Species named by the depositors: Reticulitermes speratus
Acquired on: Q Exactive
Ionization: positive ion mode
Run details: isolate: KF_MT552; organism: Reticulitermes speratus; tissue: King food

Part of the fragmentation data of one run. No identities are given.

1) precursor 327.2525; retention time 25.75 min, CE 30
57.0706 0.099
98.9847 1.000
174.9925 0.142

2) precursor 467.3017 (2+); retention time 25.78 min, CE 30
69.0705 0.056
73.0291 0.062
73.0655 0.042
80.0554 0.173
87.0448 0.132
89.0605 1.000
90.0637 0.044
91.5915 0.141
95.0861 0.051
97.0646 0.045
102.0682 0.139
107.0707 0.086
111.1173 0.048
117.0921 0.053
124.0813 0.106
131.0712 0.048
133.0863 0.825
133.5891 0.043
137.1333 0.044
155.0985 0.072
177.1126 0.300
221.1382 0.090
361.2808 0.261
624.6902 0.043

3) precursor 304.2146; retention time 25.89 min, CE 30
69.0707 0.257
111.1174 1.000
112.1208 0.079
199.1697 0.076

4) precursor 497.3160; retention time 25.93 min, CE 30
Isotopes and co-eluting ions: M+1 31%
90.9483 0.049
392.2608 0.056
408.2572 0.042
409.2668 0.114
410.2721 1.000
411.2748 0.271
423.2439 0.045
438.2677 0.165
452.3191 0.099

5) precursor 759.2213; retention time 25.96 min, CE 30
61.9012 0.083
73.0477 0.106
91.0581 0.267
94.0371 0.082
149.0450 0.122
167.0562 0.338
225.0438 0.149
239.0962 0.165
240.0956 0.116
247.2197 0.081
267.9304 0.099
299.0323 0.087
299.0619 0.592
300.0640 0.173
355.0730 0.119
359.0303 0.294
360.0286 0.114
376.2883 0.223
394.3005 1.000
415.0382 0.108
422.2946 0.874
423.3008 0.107

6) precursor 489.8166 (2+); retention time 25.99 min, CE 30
72.1313 0.071
80.0555 0.113
87.0448 0.111
89.0607 1.000
91.5916 0.225
102.0682 0.205
105.5847 0.072
124.0812 0.120
133.0863 0.744
164.1052 0.073
175.5692 0.066
176.7166 0.079
177.1125 0.250
185.9757 0.066
221.1393 0.097
233.7887 0.074
360.3247 0.209
429.5399 0.070
430.2354 0.126
431.2321 0.080
591.7037 0.087
927.1503 0.075
929.1941 0.069

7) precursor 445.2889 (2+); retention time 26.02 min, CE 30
66.8875 0.052
73.0292 0.120
73.0653 0.064
79.6331 0.052
87.0447 0.175
89.0607 1.000
91.0581 0.060
91.5948 0.098
102.0679 0.143
109.1022 0.063
125.0962 0.059
133.0863 0.761
134.0904 0.063
150.7833 0.059
155.0992 0.078
177.1127 0.310
188.3812 0.058
203.1280 0.087
204.0453 0.098
221.1391 0.128
232.0761 0.060
300.1385 0.168
314.1544 0.166
359.0280 0.085
400.2563 0.080
416.2504 0.060
418.2667 0.100
843.6824 0.063

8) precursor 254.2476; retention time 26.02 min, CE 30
51.0758 0.307
57.0707 0.418
59.0501 0.306
69.0708 0.468
81.0704 0.640
83.0861 0.533
95.0863 0.949
97.1020 0.392
105.0703 0.488
107.0866 0.839
111.9690 0.391
121.1018 0.640
135.1173 0.647
145.1015 0.605
149.1335 0.568
159.1173 0.727
161.1333 1.000
196.8839 0.393
197.1180 0.715
201.1647 0.940
202.1683 0.423
219.1751 0.638
230.9642 0.396
239.8898 0.412

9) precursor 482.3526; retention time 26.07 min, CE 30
55.0621 0.055
57.9409 0.059
76.0820 0.056
202.0835 0.067
235.8190 0.066
376.2894 0.294
394.3001 1.000
395.3031 0.267
396.2568 0.075
422.2950 0.649
423.2982 0.274
441.2984 0.125

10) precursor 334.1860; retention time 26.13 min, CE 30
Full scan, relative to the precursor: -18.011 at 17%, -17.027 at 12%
75.0388 0.276
97.0655 1.000
99.0446 0.570
101.0600 0.416
103.9081 0.301
109.0650 0.363
113.0600 0.786
115.0761 0.322
123.0805 0.465
133.0864 0.408
149.0234 0.746
188.9707 0.326
227.2194 0.327
232.9249 0.739
250.9350 0.593
251.0047 0.382

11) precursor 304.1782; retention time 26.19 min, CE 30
69.0707 0.258
111.1173 1.000
112.1206 0.081
199.1695 0.076

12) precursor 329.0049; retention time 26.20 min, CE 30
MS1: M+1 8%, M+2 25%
98.9848 1.000
159.0423 0.049
174.9928 0.097
176.9904 0.045
184.9699 0.133

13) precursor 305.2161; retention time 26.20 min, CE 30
69.0707 0.292
111.1174 1.000
112.1207 0.208
199.1697 0.068

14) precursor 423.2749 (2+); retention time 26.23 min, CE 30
62.1310 0.130
71.0861 0.156
73.0293 0.124
84.1220 0.124
84.8097 0.137
89.0604 1.000
91.5921 0.505
91.5972 0.158
95.6399 0.125
97.0650 0.183
124.3217 0.146
128.6728 0.131
133.0858 0.799
149.0239 0.221
251.0478 0.287

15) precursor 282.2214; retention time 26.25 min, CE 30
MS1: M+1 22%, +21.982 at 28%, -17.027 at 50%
54.0438 0.046
57.0709 0.056
71.0857 0.051
72.9383 0.049
88.9455 0.048
94.9685 0.053
134.0965 0.060
174.9760 0.071
181.8063 0.053
217.0246 0.075
223.0652 0.060
225.0438 0.091
282.2218 1.000

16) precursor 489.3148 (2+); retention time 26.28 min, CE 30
73.0291 0.131
80.0555 0.158
84.3582 0.070
87.0449 0.145
89.0605 1.000
91.5948 0.229
96.4058 0.061
97.0651 0.065
99.0448 0.070
102.0681 0.146
133.0862 0.885
177.1120 0.320
190.7409 0.074
200.2222 0.060
261.0072 0.067
265.1663 0.063
320.9747 0.060
368.2196 0.079
375.1042 0.069
557.9927 0.081

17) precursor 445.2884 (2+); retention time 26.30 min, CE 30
73.0292 0.076
80.0552 0.125
83.0864 0.076
87.0445 0.088
89.0606 1.000
89.8011 0.053
91.5907 0.073
99.0447 0.055
102.0679 0.122
107.8537 0.060
111.1173 0.101
121.6714 0.055
124.2110 0.062
133.0864 0.833
155.0991 0.090
162.3684 0.055
177.1126 0.342
177.6140 0.073
203.1280 0.102
359.0302 0.108
384.3973 0.076
505.2990 0.063
646.4237 0.073
660.0721 0.072

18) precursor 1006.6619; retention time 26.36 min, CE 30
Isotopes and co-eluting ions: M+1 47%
82.0015 0.524
105.1392 0.557
108.1491 0.583
219.1751 1.000
225.7868 0.695
321.1324 0.956
377.1936 0.868
796.7576 0.836
809.8908 0.730
993.4773 0.673

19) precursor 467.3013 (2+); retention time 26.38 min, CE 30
73.0290 0.053
77.5048 0.044
80.0554 0.097
87.0445 0.135
89.0605 1.000
91.5919 0.092
99.6454 0.043
102.0682 0.112
107.0712 0.041
124.0806 0.069
133.0861 0.774
155.0992 0.117
156.5720 0.040
177.1125 0.238
186.0112 0.048
221.1372 0.067
273.5798 0.044
712.6413 0.051
749.8802 0.052

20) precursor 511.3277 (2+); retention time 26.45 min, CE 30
76.9606 0.099
87.0444 0.185
89.0606 1.000
91.5895 0.226
91.5953 0.261
104.1355 0.097
123.1156 0.109
133.0863 0.634
177.1128 0.362
240.8423 0.147
243.0205 0.101
284.5254 0.117
427.9323 0.116

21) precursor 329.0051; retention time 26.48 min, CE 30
98.9847 1.000
174.9923 0.089
176.9891 0.046
184.9696 0.124
264.9858 0.055

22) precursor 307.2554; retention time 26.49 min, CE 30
69.0708 0.354
70.0741 0.175
111.1174 1.000
112.1207 0.772
113.1241 0.246
200.1734 0.045
201.1766 0.050

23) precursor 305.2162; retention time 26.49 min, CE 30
69.0707 0.289
111.1174 1.000
112.1207 0.190
199.1696 0.070

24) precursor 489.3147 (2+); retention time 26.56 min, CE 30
69.1768 0.047
73.0288 0.048
87.0447 0.114
88.5285 0.045
89.0605 1.000
91.5916 0.155
97.0653 0.067
102.0681 0.101
121.0383 0.058
123.0805 0.073
124.0806 0.091
131.0701 0.077
133.0862 0.734
133.5088 0.056
144.7878 0.053
169.0877 0.049
177.1126 0.225
183.6843 0.052
188.1826 0.052
199.1266 0.072
276.0853 0.055
383.2777 0.059
393.0594 0.065
396.0611 0.055
405.6676 0.064
429.3169 0.089
624.5385 0.059
944.0071 0.056

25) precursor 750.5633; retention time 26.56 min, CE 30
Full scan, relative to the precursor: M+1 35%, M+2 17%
188.2261 0.054
196.1988 0.069
424.1316 0.062
750.5630 1.000

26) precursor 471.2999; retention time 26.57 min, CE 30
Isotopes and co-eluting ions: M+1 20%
73.0805 0.216
117.9573 0.236
123.0811 0.279
180.9306 0.296
219.1052 0.283
322.1696 0.282
351.2564 0.574
369.2679 1.000
464.4229 0.282

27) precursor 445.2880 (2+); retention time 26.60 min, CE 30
67.1066 0.055
68.1215 0.055
73.0290 0.113
80.0554 0.136
82.9320 0.055
87.0446 0.142
89.0605 1.000
91.0580 0.064
91.5899 0.140
91.5959 0.109
92.5524 0.060
102.0681 0.102
111.1173 0.074
125.9301 0.071
133.0862 0.799
177.1121 0.253
188.4179 0.058
199.1243 0.058
203.1278 0.169
211.6265 0.060
296.0984 0.069
359.0286 0.181
498.4977 0.073
533.4104 0.087

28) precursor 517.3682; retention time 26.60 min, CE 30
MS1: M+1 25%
78.0785 0.087
123.0800 0.115
145.0081 0.120
161.0302 0.226
162.0309 0.242
163.0174 0.793
181.0288 1.000
181.9565 0.081
223.0757 0.134
244.0868 0.087
369.2638 0.091
429.3172 0.570
430.3231 0.136
447.3279 0.106
456.3268 0.089
457.3162 0.226

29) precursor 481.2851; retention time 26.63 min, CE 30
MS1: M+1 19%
54.9231 0.571
55.9352 0.787
71.9302 0.776
90.9483 0.588
111.0799 0.567
145.0742 0.593
244.8405 0.614
257.1859 0.705
346.7213 0.750
385.2395 1.000
441.2947 0.932

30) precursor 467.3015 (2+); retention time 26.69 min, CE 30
73.0290 0.116
80.0556 0.102
83.5257 0.048
87.0449 0.108
89.0606 1.000
91.5911 0.070
102.0683 0.130
109.1014 0.064
113.0607 0.046
115.0758 0.048
124.0813 0.093
133.0863 0.769
149.1165 0.051
155.0994 0.128
164.1053 0.045
177.1129 0.243
189.7328 0.055
221.1385 0.108
387.6460 0.041
499.8504 0.046
585.6246 0.048
855.2744 0.045
902.7247 0.057
